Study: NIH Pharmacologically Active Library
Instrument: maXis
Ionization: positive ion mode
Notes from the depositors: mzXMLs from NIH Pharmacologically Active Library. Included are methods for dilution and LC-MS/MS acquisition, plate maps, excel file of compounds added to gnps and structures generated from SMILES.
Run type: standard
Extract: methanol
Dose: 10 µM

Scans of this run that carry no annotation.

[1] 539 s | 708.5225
strong (>30%): 608.396 607.389 552.333 551.326 496.269 495.266 440.200 439.199 383.131
medium (5-30%): 706.141 705.496 693.393 663.454 646.886 609.409 608.470 554.361 553.336 497.277 450.379 419.420 418.772 410.190 332.153 328.089 308.119 217.080 191.069

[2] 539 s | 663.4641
strong (>30%): 551.324 496.266 495.265 439.203 383.140 327.076
medium (5-30%): 663.454 607.400 552.328 497.263 441.197 440.205 384.145 251.049
weak (<5%): 608.397 550.710 385.129 329.078 322.667 308.126 307.110 252.885 251.916 218.007 192.099 159.175 109.901 107.020

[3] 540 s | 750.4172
strong (>30%): 711.380 710.382 709.380
medium (5-30%): 748.539 713.376 712.378 695.351 694.351 693.348 688.504 685.436 655.321 521.227 333.071 331.151
weak (<5%): 709.494 696.353 689.505 686.432 656.284 653.318 636.415 631.424 449.150 424.340 335.057 271.094 251.085

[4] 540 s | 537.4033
strong (>30%): 537.403
medium (5-30%): 535.453 535.406 535.337 534.394 533.837 522.776 513.371 505.394 500.070 493.346 408.781 371.101 363.786 336.111 326.245 319.084 298.360 287.069 268.865 259.160 252.871 233.151 192.991 184.894 182.902 142.161 129.984

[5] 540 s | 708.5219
strong (>30%): 663.456 607.391 551.326 496.267 495.262 439.200 383.146
medium (5-30%): 706.544 706.492 705.449 688.443 664.464 609.400 608.389 552.337 496.547 441.202 440.207 439.392 403.402 384.137 338.223 324.303 288.051 251.053 192.110 175.973 142.085

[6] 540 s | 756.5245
strong (>30%): 713.387 712.383 711.391 686.439 685.434 94.066
medium (5-30%): 754.447 753.536 716.399 714.386 704.453 697.382 695.365 687.442 666.536 647.436 523.224 508.383 491.972 488.737 463.242 431.229 388.210 336.049 335.053 331.143 97.073 95.070

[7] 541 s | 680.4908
strong (>30%): 551.327 495.266 439.203 383.141
medium (5-30%): 663.454 608.391 607.390 552.333 497.269 496.269 440.207 384.145 327.078
weak (<5%): 665.465 664.455 609.395 553.330 498.271 441.206 395.435 385.151 364.179 363.172 328.079 307.111 252.051 251.048 147.117

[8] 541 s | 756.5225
strong (>30%): 713.381 712.383 711.385 696.354 687.441 686.440 685.438 94.065
medium (5-30%): 714.392 697.346 695.348 689.457 687.128 685.069 684.772 653.351 647.453 551.313 519.387 454.960 400.286 350.861 301.024 243.161 158.962 95.068 83.023 44.985

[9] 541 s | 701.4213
strong (>30%): 699.485 698.985 698.481 226.949
medium (5-30%): 699.141 698.708 685.457 655.234 646.364 645.332 634.458 629.754 583.416 580.391 566.456 521.312 458.154 438.275 388.834 382.128 359.911 289.073 281.048 269.296 234.149 158.965 115.081 106.001

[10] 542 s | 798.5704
strong (>30%): 136.114
medium (5-30%): 796.537 795.539 733.469 685.431 629.774 608.395 607.379 607.366 551.336 512.326 495.275 487.260 440.211 439.209 313.206 278.987 226.951 158.964 138.089 137.110 135.096 134.097 133.067 121.090 120.079 101.076 87.915

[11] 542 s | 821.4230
strong (>30%): 686.437 685.435 161.105
medium (5-30%): 819.521 797.803 687.440 685.340 648.358 493.837 394.087 305.101 263.203 260.089 259.094 249.122 232.113 189.118 163.131 162.126 162.097 159.101 158.097 157.080 154.101 147.099 120.081 78.102 49.939

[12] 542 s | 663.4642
strong (>30%): 551.328 496.270 495.266 440.206 439.204 383.142 327.079
medium (5-30%): 608.398 607.393 552.331 497.275 384.143 328.084 307.112 251.047 147.117
weak (<5%): 609.386 553.338 498.269 495.369 441.208 385.143 364.174 363.172 356.160 308.106 252.049 158.962

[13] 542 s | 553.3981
strong (>30%): 313.180
medium (5-30%): 551.355 550.636 533.350 531.357 526.268 509.357 455.122 445.236 361.226 359.186 343.150 317.309 315.177 314.182 312.186 299.350 292.120 264.209 252.251 235.971 232.890 227.179 226.211 186.125 151.141 132.083 91.956

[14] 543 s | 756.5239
strong (>30%): 712.380 686.440 685.434 94.067
medium (5-30%): 722.378 714.404 713.393 711.383 697.366 695.347 688.456 687.451 687.437 685.617 679.735 655.296 648.284 574.271 554.343 547.741 509.056 467.338 424.781 294.072 257.225 200.867 179.087 108.091

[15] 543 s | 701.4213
strong (>30%): 701.423 699.487 698.975 698.902 698.483 226.952
medium (5-30%): 687.113 685.428 657.340 633.442 620.593 568.461 559.773 552.353 521.221 515.860 506.339 459.297 368.270 294.936 245.126 211.145 205.123 184.886 158.964 134.916 109.099 97.063

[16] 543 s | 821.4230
strong (>30%): 686.438 685.433 161.107 158.094
medium (5-30%): 819.509 687.480 687.437 685.632 673.368 379.198 344.179 313.177 291.171 283.112 276.192 243.931 231.105 217.084 215.102 164.146 164.114 162.128 160.108 159.105 158.150 157.086 146.017 134.102

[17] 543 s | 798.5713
strong (>30%): 136.113
medium (5-30%): 795.556 685.434 137.109 135.000 134.098
weak (<5%): 795.530 733.370 730.560 440.208 437.759 228.083 226.951 221.083 208.110 158.972 140.147 138.104 136.021 135.996 135.100 134.122 132.090 128.072 121.087 99.077 65.052 50.977

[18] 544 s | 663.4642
strong (>30%): 551.328 496.268 495.265 440.206 439.204 383.141 327.079
medium (5-30%): 607.388 552.331 497.270 441.207 384.144 328.082 307.108 251.049 147.117
weak (<5%): 609.397 608.388 554.340 553.331 495.144 438.755 385.145 364.173 363.172 346.087 148.123 132.093

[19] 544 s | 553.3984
strong (>30%): 313.181
medium (5-30%): 551.642 551.336 551.281 550.618 550.325 512.304 491.270 489.490 485.346 465.266 461.419 456.686 414.795 327.184 316.990 315.181 314.184 313.097 312.168 311.940 304.289 298.344 295.302 289.164 266.091 179.105 164.081

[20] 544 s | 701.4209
strong (>30%): 701.419 699.485 698.988 698.472 226.952 158.959
medium (5-30%): 699.581 697.771 697.484 687.458 686.440 671.370 667.704 660.774 624.078 529.524 481.303 479.258 422.696 370.159 362.915 353.236 347.136 320.184 313.164 313.066 227.963 177.105

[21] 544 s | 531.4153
strong (>30%): 105.002
medium (5-30%): 529.373 528.805 500.787 491.337 486.320 476.252 442.230 345.222 343.224 326.817 298.921 249.813 248.918 226.897 203.187 190.929 189.167 177.121 161.072 158.954 155.071 132.081 123.013 106.997 106.005 104.981 68.026

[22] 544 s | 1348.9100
strong (>30%): 686.437 685.436
medium (5-30%): 687.440
weak (<5%): 704.429 703.465 689.441 688.436 685.706 685.036 664.450 607.374 553.357 552.329

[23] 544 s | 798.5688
strong (>30%): 136.112
medium (5-30%): 795.977 795.546 756.171 665.445 576.380 551.343 439.197 396.905 347.017 157.105 148.003 140.074 138.108 137.109 134.122 134.096 133.149 132.065 120.079 113.971 100.930 88.886 46.075
weak (<5%): 266.169 129.988 121.089 106.065

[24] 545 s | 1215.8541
strong (>30%): 554.392 553.390 313.180
medium (5-30%): 685.439 555.394 314.181 263.192 226.954
weak (<5%): 704.406 701.438 686.450 553.270 553.205 484.925 468.677 453.340 450.700 360.036 315.176 313.225 312.971 312.935 228.949 221.175 197.983 141.898 80.914 57.955

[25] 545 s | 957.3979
strong (>30%): 685.429 299.209 226.949 158.966
medium (5-30%): 784.498 698.497 686.451 634.408 625.397 592.358 584.873 553.404 398.242 349.134 320.693 300.188 300.149 299.269 298.250 294.191 293.162 292.260 292.225 290.282 242.919 197.097 184.872 131.072

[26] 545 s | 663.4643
strong (>30%): 551.328 496.268 495.266 440.207 439.204 383.141 327.079
medium (5-30%): 608.394 607.391 552.331 497.272 384.143 328.079 307.108 251.046
weak (<5%): 661.470 609.394 553.327 551.435 498.284 441.212 385.148 382.780 364.171 363.168 329.074 308.116 147.118

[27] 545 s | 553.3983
strong (>30%): 314.182 313.181
medium (5-30%): 551.634 551.363 550.635 528.626 513.376 512.384 481.255 439.388 387.246 385.872 361.279 315.180 312.191 312.156 311.132 299.334 285.127 272.102 263.199 251.174 232.845 231.068 227.194 225.042 191.066 184.975

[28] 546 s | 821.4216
strong (>30%): 686.445 685.438 161.108 158.097
medium (5-30%): 818.915 780.032 735.316 721.463 703.486 687.430 489.305 473.978 442.251 323.115 288.298 277.108 228.946 226.947 189.093 164.140 163.122 163.118 162.127 160.114 159.102 159.019 132.095 97.928

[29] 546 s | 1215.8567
strong (>30%): 554.395 553.386 313.181
medium (5-30%): 686.460 686.417 685.432 604.505 555.396 554.136 316.179 315.172 314.184 265.971 263.199 226.949
weak (<5%): 741.861 689.238 616.825 601.870 561.360 557.599 437.267 392.086 343.043 289.167 287.727 264.937 248.930

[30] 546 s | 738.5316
strong (>30%): 736.807 736.491 735.991 726.857 698.491 685.431 685.168 623.024 608.397 592.401 537.292 496.272 410.259 409.344 374.244 364.179 314.896 287.096 279.096 239.087 229.106 226.954 222.102 207.103 205.090 193.080 145.050 90.975

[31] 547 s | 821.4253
strong (>30%): 686.440 685.435 158.096
medium (5-30%): 687.430 686.563 685.510 648.315 625.784 607.400 601.958 549.274 429.812 424.251 420.872 313.189 305.106 265.968 226.946 164.147 164.124 163.127 162.126 161.106 159.099 158.155 143.075 130.066 108.131

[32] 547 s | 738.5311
strong (>30%): 736.489 736.430 736.158 735.482 734.487 685.431 675.479 641.631 641.450 587.137 565.442 565.314 551.317 496.245 495.323 495.267 427.904 315.673 293.066 289.143 282.093 239.088 220.063 207.083 199.094 191.055 165.090 108.948

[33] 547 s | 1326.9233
strong (>30%): 664.449 663.449 607.392 552.330 551.328 495.264
medium (5-30%): 669.880 666.526 666.462 665.461 619.269 609.405 608.388 553.330 497.270 496.260 440.200 439.202
weak (<5%): 663.041 553.485 484.040 462.449 443.101 397.055 383.156 362.911 288.964 219.057

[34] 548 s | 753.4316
strong (>30%): 711.377 710.378 709.382 686.437 685.433
medium (5-30%): 720.382 713.377 713.369 712.379 696.353 695.355 694.347 693.396 693.340 692.402 687.437 653.303 648.435 597.248 535.285 387.208 335.063 331.150 317.040 269.101 194.146 147.118 94.065

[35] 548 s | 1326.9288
strong (>30%): 664.452 663.452 608.391 607.391 552.326 551.328 495.263 439.203
medium (5-30%): 755.360 687.470 666.452 665.462 610.383 609.398 553.337 548.528 539.004 497.268 496.266 487.251 440.208 294.878 276.274 129.983
weak (<5%): 662.741 495.194 363.176 257.854

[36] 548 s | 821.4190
strong (>30%): 686.433 685.431 158.096
medium (5-30%): 736.904 704.447 687.456 646.247 583.910 546.614 407.036 354.891 329.174 265.112 253.285 233.072 227.206 201.095 187.128 163.122 162.124 162.096 161.108 160.111 159.090 158.160 158.135 143.088 129.056

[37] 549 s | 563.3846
strong (>30%): 561.381 561.115 560.403 560.116 557.655 554.792 542.629 538.187 519.287 495.279 460.760 454.200 439.213 430.229 425.051 406.964 403.882 387.238 366.053 311.971 308.018 227.969 171.146 120.081 109.099 109.058 95.087 75.068

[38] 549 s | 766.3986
strong (>30%): 666.327 664.314 608.250 496.773 371.239 108.081
medium (5-30%): 763.562 727.243 707.477 685.421 671.277 663.293 646.288 623.397 613.892 610.239 555.355 552.193 551.347 536.176 519.065 440.219 420.835 162.936 156.953 109.081 102.088 63.994

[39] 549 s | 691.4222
strong (>30%): 688.438 687.435
medium (5-30%): 689.451 689.434 677.458 668.969 651.535 574.918 553.335 552.335 551.320 543.357 526.674 496.267 496.232 495.264 491.380 452.285 439.223 438.875 417.409 383.145 359.031 345.217 244.827 229.157 116.080 84.879

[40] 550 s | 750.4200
strong (>30%): 711.377 710.372 709.379 685.436
medium (5-30%): 722.353 720.383 712.382 696.351 695.348 694.347 693.347 691.903 691.419 686.431 653.332 648.427 647.416 638.298 551.326 523.221 387.219 315.054
weak (<5%): 711.159 687.437 552.201 495.084 333.074 331.135

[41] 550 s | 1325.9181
strong (>30%): 664.456 663.450 607.390 551.327 495.264
medium (5-30%): 665.463 609.394 608.390 553.327 552.329 551.473 538.025 497.274 496.333 496.273 440.201 439.202
weak (<5%): 1252.351 662.490 653.085 570.764 507.759 498.293 498.261 462.560 328.918 255.972 226.957

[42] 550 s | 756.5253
strong (>30%): 713.389 712.384 692.419 686.440 685.435 94.064
medium (5-30%): 722.398 714.389 711.385 703.375 697.349 696.355 693.407 691.967 691.909 691.420 687.444 663.969 649.615 649.443 648.411 648.272 647.415 451.193 369.152 306.898 203.011 95.063

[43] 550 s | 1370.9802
strong (>30%): 664.453 663.453 607.391 551.327
medium (5-30%): 725.362 711.516 709.510 709.498 709.382 708.515 703.404 702.408 701.385 666.460 665.451 663.314 662.851 609.387 608.396 553.341 552.338 497.268 496.270 495.262 439.183
weak (<5%): 615.220 610.375 296.976

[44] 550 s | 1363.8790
strong (>30%): 702.409 701.410
medium (5-30%): 704.430 703.404 702.594 685.445 663.446 607.395 551.328
weak (<5%): 978.560 939.583 872.633 708.507 703.623 664.995 646.370 645.375 618.882 613.458 611.763 584.141 495.273 486.227 477.990 440.206 373.197 332.809 226.947

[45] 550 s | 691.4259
strong (>30%): 688.438 687.442
medium (5-30%): 689.507 689.447 688.940 688.542 687.310 672.773 663.441 647.402 607.660 605.426 556.433 509.284 495.261 490.167 473.224 451.113 445.269 439.194 415.240 400.847 383.137 371.221 314.031 273.117 228.137 226.948

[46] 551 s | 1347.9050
strong (>30%): 686.438 685.435
medium (5-30%): 687.441
weak (<5%): 688.442 664.455 608.389

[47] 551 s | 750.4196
strong (>30%): 711.378 710.379 709.381 685.429
medium (5-30%): 720.373 713.386 712.389 695.343 694.351 693.346 691.921 691.394 686.429 653.312 649.443 648.280 647.420 607.367 592.232 560.407 552.180 536.310 535.302 495.266 441.286 287.126 269.100 147.121

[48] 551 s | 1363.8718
strong (>30%): 702.409 701.408
medium (5-30%): 708.496 705.400 704.407 703.427 686.451 685.445 677.323 663.448 607.386 551.336 495.268 90.979
weak (<5%): 704.916 702.122 689.158 675.330 667.427 664.446 619.972 608.405 578.550 484.863 414.794 335.024 327.241 226.948

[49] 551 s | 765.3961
strong (>30%): 763.493 727.381 726.426 688.448 686.428 685.440 664.522 664.323 610.252 434.748 434.109 416.254 332.109 226.945 202.954 106.089 50.970
medium (5-30%): 725.380 670.415 553.207 515.086 436.239 435.284 421.117 257.132 108.078 101.072 100.074

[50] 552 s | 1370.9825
strong (>30%): 708.497 664.456 663.452 607.390 551.327
medium (5-30%): 956.693 710.372 709.503 709.385 704.412 703.406 702.414 685.439 666.464 665.460 609.406 608.382 553.325 552.331 542.623 497.279 496.273 495.262 485.705 476.780 350.831 349.937 231.237

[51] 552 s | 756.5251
strong (>30%): 712.381 711.377 686.442 685.430 94.066
medium (5-30%): 726.383 722.357 720.393 713.395 696.347 693.952 692.901 692.459 687.446 681.327 662.450 648.424 647.417 536.300 535.301 497.274 495.274 460.119 441.246 345.672 335.060 183.060 98.071
